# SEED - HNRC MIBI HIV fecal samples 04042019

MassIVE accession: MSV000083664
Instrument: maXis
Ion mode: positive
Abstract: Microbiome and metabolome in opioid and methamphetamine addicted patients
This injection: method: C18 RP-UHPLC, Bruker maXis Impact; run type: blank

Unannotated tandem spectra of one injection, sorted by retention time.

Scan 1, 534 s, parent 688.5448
559.3913   1.00, 133.0883   0.82, 277.2207   0.74, 447.2653   0.64, 177.1147   0.41, 688.5399   0.41, 560.3904   0.33, 165.0918   0.32, 89.0608   0.28, 221.1418   0.23, 209.1187   0.22, 233.1927   0.21, 121.0675   0.21, 671.5129   0.20

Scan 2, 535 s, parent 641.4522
133.0882   1.00, 165.0929   1.00, 515.3646   0.97, 403.2375   0.81, 277.2210   0.70, 177.1137   0.60, 233.1931   0.56, 121.0671   0.53, 89.0613   0.49, 209.1221   0.34, 254.2154   0.33, 298.2419   0.28, 516.3704   0.25, 321.2458   0.18

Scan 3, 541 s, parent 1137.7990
254.2123   1.00, 1120.7683   0.39, 298.2378   0.31, 1121.7733   0.27, 255.2159   0.19, 1122.7765   0.11, 277.2171   0.10, 386.2928   0.09, 430.3163   0.08, 342.2635   0.07, 299.2389   0.07, 233.1903   0.06, 938.6127   0.06, 87.0448   0.03

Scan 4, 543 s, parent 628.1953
355.0702   1.00, 223.0638   0.52, 299.0622   0.40, 356.0717   0.36, 285.0096   0.34, 359.0293   0.24, 357.0685   0.21, 371.1008   0.20, 281.0515   0.19, 225.0444   0.19, 266.9996   0.15, 224.0650   0.12, 341.0188   0.10, 300.0626   0.10

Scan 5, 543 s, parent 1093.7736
254.2119   1.00, 1076.7451   0.48, 298.2377   0.33, 1077.7502   0.28, 255.2152   0.17, 277.2172   0.10, 1078.7523   0.10, 386.2901   0.10, 342.2645   0.08, 894.5804   0.07, 430.3167   0.07, 299.2426   0.05, 233.1891   0.05, 474.3433   0.04

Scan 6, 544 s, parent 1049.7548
254.2140   1.00, 1032.7275   0.50, 1033.7307   0.31, 298.2406   0.27, 255.2173   0.17, 1034.7351   0.11, 277.2190   0.09, 386.2932   0.09, 850.5602   0.09, 342.2682   0.08, 233.1923   0.05, 430.3208   0.05, 299.2441   0.04, 1049.7585   0.04

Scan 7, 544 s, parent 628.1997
355.0728   1.00, 223.0653   0.53, 299.0651   0.42, 285.0119   0.40, 356.0741   0.40, 625.3971   0.25, 359.0328   0.24, 225.0452   0.22, 357.0699   0.21, 371.1055   0.21, 227.2030   0.21, 266.9999   0.19, 281.0544   0.18, 300.0638   0.12

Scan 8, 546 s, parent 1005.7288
254.2140   1.00, 988.7021   0.54, 989.7051   0.31, 298.2409   0.27, 255.2177   0.17, 990.7090   0.10, 806.5320   0.10, 277.2190   0.09, 386.2937   0.08, 342.2682   0.07, 430.3200   0.06, 233.1928   0.05, 299.2437   0.05, 807.5366   0.04

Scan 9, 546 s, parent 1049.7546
254.2138   1.00, 1032.7260   0.44, 298.2411   0.29, 1033.7317   0.26, 255.2168   0.17, 1034.7343   0.09, 850.5590   0.09, 386.2919   0.08, 277.2195   0.08, 430.3203   0.07, 299.2448   0.07, 342.2682   0.06, 233.1934   0.04, 133.0879   0.03

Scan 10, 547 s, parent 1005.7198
254.2118   1.00, 988.6932   0.48, 989.6962   0.28, 298.2378   0.28, 255.2152   0.16, 806.5267   0.10, 990.6992   0.09, 277.2167   0.08, 386.2903   0.08, 342.2640   0.07, 430.3170   0.06, 233.1905   0.05, 299.2415   0.05, 807.5302   0.04

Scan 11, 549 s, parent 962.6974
254.2118   1.00, 944.6666   0.46, 945.6701   0.27, 298.2382   0.27, 255.2151   0.16, 762.5001   0.12, 946.6729   0.09, 277.2173   0.08, 386.2905   0.07, 342.2648   0.07, 763.5037   0.05, 299.2417   0.05, 430.3178   0.05, 233.1906   0.04

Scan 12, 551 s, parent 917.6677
254.2118   1.00, 900.6403   0.46, 298.2383   0.26, 901.6440   0.26, 255.2151   0.17, 718.4747   0.13, 902.6470   0.07, 277.2168   0.07, 342.2643   0.06, 386.2907   0.06, 719.4777   0.05, 299.2418   0.05, 430.3167   0.04, 233.1906   0.04

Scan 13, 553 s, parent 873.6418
254.2119   1.00, 856.6138   0.47, 857.6176   0.26, 298.2382   0.23, 255.2154   0.18, 674.4473   0.14, 858.6199   0.07, 277.2168   0.06, 342.2646   0.06, 386.2898   0.06, 675.4511   0.05, 430.3174   0.05, 299.2414   0.04, 233.1906   0.04

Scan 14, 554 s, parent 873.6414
254.2119   1.00, 856.6138   0.39, 298.2380   0.25, 857.6177   0.20, 255.2151   0.17, 674.4473   0.16, 277.2168   0.06, 675.4510   0.06, 342.2643   0.06, 858.6213   0.06, 386.2906   0.05, 299.2410   0.05, 233.1903   0.05, 430.3169   0.04

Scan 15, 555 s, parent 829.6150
254.2120   1.00, 812.5883   0.37, 298.2382   0.24, 813.5921   0.19, 630.4223   0.18, 255.2152   0.17, 631.4250   0.07, 277.2166   0.06, 342.2650   0.05, 814.5939   0.05, 386.2913   0.05, 299.2420   0.04, 233.1904   0.04, 700.4628   0.03

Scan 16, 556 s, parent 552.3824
550.6310   1.00, 355.0704   0.36, 233.1924   0.29, 121.0641   0.19, 223.0645   0.15, 285.0131   0.15, 299.0631   0.14, 277.2142   0.13, 165.0921   0.13, 147.0756   0.12, 135.0798   0.11, 225.0432   0.11, 256.8194   0.09, 175.0937   0.09

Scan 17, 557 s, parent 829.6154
254.2119   1.00, 812.5881   0.34, 298.2381   0.24, 630.4219   0.18, 813.5912   0.17, 255.2152   0.16, 631.4247   0.07, 277.2165   0.06, 814.5945   0.05, 342.2646   0.04, 299.2412   0.04, 386.2910   0.04, 233.1904   0.04, 700.4636   0.04

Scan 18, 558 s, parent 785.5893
254.2119   1.00, 768.5621   0.35, 586.3948   0.20, 298.2382   0.20, 769.5660   0.18, 255.2151   0.17, 587.3981   0.07, 277.2169   0.05, 770.5688   0.05, 656.4369   0.04, 299.2414   0.04, 386.2905   0.04, 342.2643   0.03, 233.1902   0.03

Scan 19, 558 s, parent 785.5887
254.2117   1.00, 768.5622   0.31, 298.2381   0.22, 586.3953   0.21, 255.2151   0.17, 769.5655   0.16, 587.3989   0.08, 277.2167   0.05, 299.2415   0.05, 770.5687   0.04, 656.4371   0.04, 342.2650   0.04, 233.1906   0.04, 386.2909   0.03

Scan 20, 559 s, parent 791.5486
791.5478   1.00, 255.2138   0.22, 254.2127   0.21, 771.5729   0.10, 256.2188   0.07, 588.4029   0.07, 277.2172   0.05, 299.2427   0.05, 298.2394   0.04, 770.5689   0.04, 587.4022   0.03, 133.0865   0.03, 589.4063   0.03, 233.1903   0.03

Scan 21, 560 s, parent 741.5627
254.2119   1.00, 724.5353   0.29, 542.3696   0.24, 298.2383   0.21, 255.2151   0.18, 725.5389   0.14, 543.3718   0.08, 612.4109   0.06, 277.2164   0.04, 430.2437   0.04, 726.5425   0.04, 299.2419   0.03, 342.2640   0.03, 233.1905   0.03

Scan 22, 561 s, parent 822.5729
822.5738   1.00, 291.1976   0.51, 179.0703   0.33, 277.2167   0.31, 233.1904   0.23, 207.1022   0.17, 223.0979   0.12, 165.0917   0.10, 133.0875   0.09, 278.2248   0.09, 267.1219   0.08, 234.1979   0.08, 149.0956   0.08, 292.1983   0.07

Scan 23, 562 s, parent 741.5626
254.2118   1.00, 542.3691   0.27, 724.5352   0.25, 298.2382   0.20, 255.2152   0.18, 725.5386   0.12, 543.3726   0.08, 612.4112   0.05, 299.2419   0.04, 430.2442   0.04, 277.2169   0.04, 726.5423   0.03, 233.1897   0.03, 386.2906   0.02

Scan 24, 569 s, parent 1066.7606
227.2008   1.00, 1066.7614   0.37, 228.2043   0.14, 277.2164   0.12, 233.1900   0.07, 133.0862   0.04, 271.2263   0.03, 359.2797   0.03, 321.2437   0.03, 278.2191   0.02, 259.2057   0.02

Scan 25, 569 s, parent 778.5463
778.5450   1.00, 157.0841   0.51, 277.2165   0.49, 379.2476   0.40, 233.1904   0.36, 267.1239   0.21, 197.1181   0.20, 165.0917   0.17, 335.2221   0.17, 131.0702   0.15, 177.0916   0.13, 121.0649   0.12, 423.2770   0.12, 147.0789   0.12

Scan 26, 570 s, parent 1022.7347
227.2009   1.00, 1022.7345   0.43, 228.2043   0.15, 277.2169   0.11, 233.1904   0.06, 271.2277   0.04, 359.2794   0.03, 133.0856   0.03, 278.2199   0.03, 165.0910   0.03

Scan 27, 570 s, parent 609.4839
254.2118   1.00, 410.2906   0.45, 298.1672   0.20, 255.2152   0.16, 411.2938   0.14, 480.3326   0.13, 298.2389   0.09, 592.4531   0.06, 593.4576   0.04, 481.3355   0.03, 299.1682   0.03, 233.1905   0.02, 256.2186   0.02, 277.2199   0.02

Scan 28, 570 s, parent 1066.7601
227.2009   1.00, 1066.7578   0.36, 228.2036   0.12, 277.2170   0.12, 233.1902   0.07, 177.1108   0.04, 165.0924   0.04, 133.0848   0.03, 271.2228   0.03, 359.2744   0.03, 121.0654   0.03

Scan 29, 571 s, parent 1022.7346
227.2009   1.00, 1022.7344   0.34, 228.2046   0.15, 277.2165   0.11, 233.1906   0.06, 133.0859   0.03, 359.2786   0.02, 271.2276   0.02, 321.2436   0.02, 278.2199   0.02

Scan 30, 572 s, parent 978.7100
227.2009   1.00, 978.7082   0.47, 228.2044   0.15, 277.2164   0.11, 233.1902   0.06, 271.2272   0.03, 321.2432   0.03, 359.2791   0.03, 133.0856   0.03, 165.0916   0.02, 278.2196   0.02

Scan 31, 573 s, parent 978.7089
227.2009   1.00, 978.7080   0.35, 228.2040   0.16, 277.2164   0.11, 233.1904   0.07, 271.2266   0.03, 133.0858   0.03, 165.0910   0.02, 321.2429   0.02, 359.2796   0.02, 278.2207   0.02

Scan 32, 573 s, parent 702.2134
355.0700   1.00, 223.0640   0.42, 299.0623   0.36, 359.0283   0.32, 356.0709   0.31, 371.1010   0.24, 429.0887   0.23, 285.0098   0.22, 357.0673   0.20, 341.0189   0.16, 281.0518   0.14, 297.0829   0.11, 300.0624   0.11, 266.9992   0.11

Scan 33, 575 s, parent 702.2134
213.1858   1.00, 355.0706   0.96, 299.0619   0.37, 223.0639   0.36, 359.0300   0.34, 356.0707   0.33, 371.1028   0.21, 429.0900   0.20, 281.0522   0.19, 357.0696   0.18, 285.0078   0.18, 360.0291   0.15, 341.0193   0.14, 214.1900   0.14

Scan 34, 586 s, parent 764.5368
764.5366   1.00, 227.2009   0.78, 228.2043   0.72, 229.2074   0.28, 761.5875   0.23, 230.2092   0.10, 762.5860   0.05, 234.1950   0.04, 760.5806   0.04, 279.2245   0.04, 277.2160   0.04, 233.1900   0.04, 278.2191   0.03, 235.1952   0.02

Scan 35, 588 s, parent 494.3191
365.1682   1.00, 309.1056   0.93, 253.0427   0.84, 366.1721   0.28, 494.3150   0.27, 310.1088   0.19, 421.2287   0.17, 383.1758   0.11, 254.0461   0.09, 327.1142   0.09, 271.0527   0.08, 147.1173   0.05, 367.1710   0.05, 422.2347   0.04

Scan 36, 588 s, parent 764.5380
227.2008   1.00, 764.5341   0.81, 228.2043   0.46, 282.2415   0.28, 229.2062   0.24, 256.8203   0.23, 761.5850   0.19, 80.9480   0.17, 278.2189   0.17, 587.5521   0.16, 233.1975   0.12, 430.6993   0.11, 235.1999   0.09, 316.1851   0.09

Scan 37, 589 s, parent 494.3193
365.1668   1.00, 309.1049   0.87, 253.0435   0.66, 494.3185   0.63, 366.1716   0.22, 421.2303   0.20, 254.0474   0.14, 310.1093   0.12, 422.2335   0.09, 383.1765   0.05, 271.0519   0.05, 233.1911   0.05, 327.1161   0.05, 477.2941   0.05

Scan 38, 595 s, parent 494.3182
494.3168   1.00, 309.1045   0.44, 365.1686   0.38, 253.0445   0.33, 133.0865   0.11, 233.1933   0.08, 366.1745   0.08, 310.1072   0.07, 421.2268   0.07, 277.2167   0.06, 363.1702   0.06, 215.0925   0.05, 142.0613   0.04, 165.0931   0.04

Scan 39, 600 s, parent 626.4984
623.0336   1.00, 227.2006   0.68, 624.0320   0.25, 355.0697   0.14, 228.2054   0.10, 541.0139   0.09, 299.0608   0.07, 285.0115   0.06, 223.0636   0.05, 277.2175   0.03, 540.0104   0.03, 478.9967   0.03, 477.9845   0.03, 559.0217   0.03

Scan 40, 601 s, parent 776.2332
355.0706   1.00, 299.0624   0.42, 356.0716   0.39, 371.1017   0.37, 359.0286   0.33, 223.0646   0.32, 429.0894   0.24, 285.0101   0.20, 357.0685   0.20, 281.0515   0.17, 341.0179   0.14, 372.1028   0.12, 430.0894   0.11, 360.0288   0.11

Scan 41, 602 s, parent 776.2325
355.0706   1.00, 299.0623   0.39, 356.0715   0.37, 371.1012   0.36, 223.0641   0.33, 359.0286   0.32, 357.0694   0.22, 429.0898   0.22, 285.0091   0.19, 281.0517   0.16, 341.0205   0.14, 372.1030   0.13, 300.0624   0.12, 360.0305   0.11

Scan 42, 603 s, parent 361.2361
361.2357   1.00, 359.2359   0.13, 200.8573   0.05, 121.0660   0.05

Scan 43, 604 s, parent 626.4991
623.0327   1.00, 227.2012   0.46, 624.0339   0.35, 355.0703   0.16, 541.0107   0.12, 103.0393   0.12, 223.0644   0.12, 228.2050   0.10, 233.1924   0.09, 299.0647   0.08, 285.0093   0.07, 559.0225   0.07, 542.0146   0.06, 356.0704   0.05

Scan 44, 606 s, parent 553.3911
313.1814   1.00, 553.3876   0.47, 550.6272   0.31, 314.1849   0.19, 551.6332   0.16, 355.0705   0.14, 223.0649   0.12, 285.0077   0.08, 356.0695   0.07, 299.0618   0.05, 225.0452   0.05, 315.1822   0.04, 224.0670   0.04, 263.1995   0.04

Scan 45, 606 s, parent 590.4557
587.5492   1.00, 587.4283   0.73, 310.3111   0.42, 588.5508   0.39, 588.4342   0.35, 327.3391   0.12, 316.1897   0.06, 163.1118   0.05, 330.1718   0.04

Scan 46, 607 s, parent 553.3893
313.1812   1.00, 550.6291   0.68, 553.3915   0.53, 223.0646   0.29, 551.6315   0.23, 299.0630   0.18, 355.0712   0.17, 314.1846   0.16, 285.0089   0.15, 356.0695   0.13, 225.0434   0.12, 281.0496   0.11, 371.1032   0.10, 315.1855   0.08

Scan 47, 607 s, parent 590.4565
587.5484   1.00, 587.4297   0.47, 588.5516   0.41, 588.4399   0.34, 310.3151   0.15, 462.3813   0.07, 89.0603   0.07, 327.3354   0.06, 113.0607   0.06, 308.3023   0.06, 530.8985   0.05, 291.2333   0.05, 316.1780   0.05, 309.3249   0.05

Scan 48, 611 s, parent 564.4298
120.9952   1.00, 310.3100   0.57, 193.0155   0.48, 282.2795   0.44, 102.9846   0.24, 311.3125   0.17, 299.3058   0.17, 281.2950   0.16, 309.3277   0.11, 327.3345   0.10, 121.9978   0.09, 283.2812   0.08, 289.1836   0.06, 211.0255   0.06

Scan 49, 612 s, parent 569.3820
569.3821   1.00, 311.3124   0.20, 282.2821   0.14, 283.2815   0.12, 310.3092   0.11, 328.3404   0.06, 437.1906   0.06, 566.5668   0.06, 299.3009   0.05, 300.3106   0.05, 301.0533   0.05, 237.0832   0.05, 327.3358   0.04, 122.9922   0.04

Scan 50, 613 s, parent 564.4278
282.2768   1.00, 310.3101   0.85, 299.3044   0.29, 120.9946   0.28, 283.2806   0.18, 327.3340   0.16, 281.2960   0.14, 193.0176   0.13, 311.3130   0.13, 309.3251   0.12, 102.9836   0.07, 328.3347   0.04, 561.5254   0.04, 89.0575   0.03

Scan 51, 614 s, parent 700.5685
355.0677   1.00, 299.0626   0.36, 277.2164   0.36, 356.0681   0.30, 223.0641   0.30, 700.5665   0.28, 233.1880   0.28, 357.0653   0.22, 119.0840   0.21, 359.0292   0.18, 429.0870   0.18, 281.0493   0.15, 285.0047   0.15, 341.0195   0.14

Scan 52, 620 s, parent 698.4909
119.0850   1.00, 355.0671   0.15, 120.0877   0.13, 255.2302   0.09, 681.4651   0.08, 299.0558   0.07, 371.0997   0.07, 359.0212   0.07, 133.0659   0.07, 341.0159   0.06, 682.4713   0.05, 413.3238   0.05, 129.0514   0.05, 267.2645   0.04

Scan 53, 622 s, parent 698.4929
119.0840   1.00, 355.0669   0.15, 359.0286   0.13, 681.4705   0.09, 223.0617   0.08, 356.0669   0.08, 682.4688   0.07, 360.0266   0.06, 299.0579   0.06, 73.0508   0.06, 285.0103   0.05, 120.0877   0.05, 267.0021   0.05, 111.0424   0.04

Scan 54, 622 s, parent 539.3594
537.3350   1.00, 282.2772   0.34, 299.3009   0.06, 283.2768   0.05, 133.0847   0.05, 281.2928   0.05, 89.0588   0.03, 121.0650   0.02

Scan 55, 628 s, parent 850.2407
355.0662   1.00, 371.0971   0.37, 356.0666   0.31, 299.0585   0.28, 359.0246   0.26, 429.0832   0.23, 357.0644   0.19, 223.0607   0.18, 285.0067   0.15, 372.0980   0.14, 445.1143   0.12, 341.0144   0.11, 430.0840   0.11, 281.0471   0.10

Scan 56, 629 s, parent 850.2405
355.0663   1.00, 371.0972   0.34, 356.0664   0.33, 299.0589   0.28, 429.0846   0.25, 359.0246   0.24, 357.0649   0.21, 223.0613   0.19, 372.0988   0.12, 285.0068   0.12, 281.0482   0.11, 445.1150   0.10, 341.0135   0.10, 430.0847   0.09

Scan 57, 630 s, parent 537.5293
282.2762   1.00, 299.3008   0.38, 281.2924   0.18, 283.2779   0.15, 121.0634   0.15, 277.2112   0.13, 300.3084   0.12, 133.0826   0.11, 233.1857   0.09, 89.0593   0.09, 234.1936   0.08, 165.0903   0.07, 405.2295   0.07, 122.0666   0.07

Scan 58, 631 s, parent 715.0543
340.0437   1.00, 343.0026   0.97, 713.4366   0.77, 338.0470   0.74, 341.0049   0.69, 285.0443   0.58, 290.0000   0.55, 344.9977   0.51, 179.0396   0.49, 287.0423   0.49, 342.0421   0.43, 288.0027   0.36, 177.0418   0.29, 181.9974   0.29

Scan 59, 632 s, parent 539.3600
537.3346   1.00, 282.2767   0.39, 281.2923   0.08, 283.2795   0.08, 299.2993   0.07, 89.0596   0.03, 300.3077   0.03, 537.5422   0.03, 256.2610   0.02

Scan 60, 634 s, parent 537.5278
282.2751   1.00, 283.2806   0.24, 299.3051   0.23, 281.2934   0.16, 133.0840   0.15, 233.1860   0.12, 234.1912   0.09, 279.2170   0.09, 177.1082   0.07, 277.2113   0.07, 211.1420   0.05, 147.0775   0.05, 278.2156   0.05, 314.8166   0.05
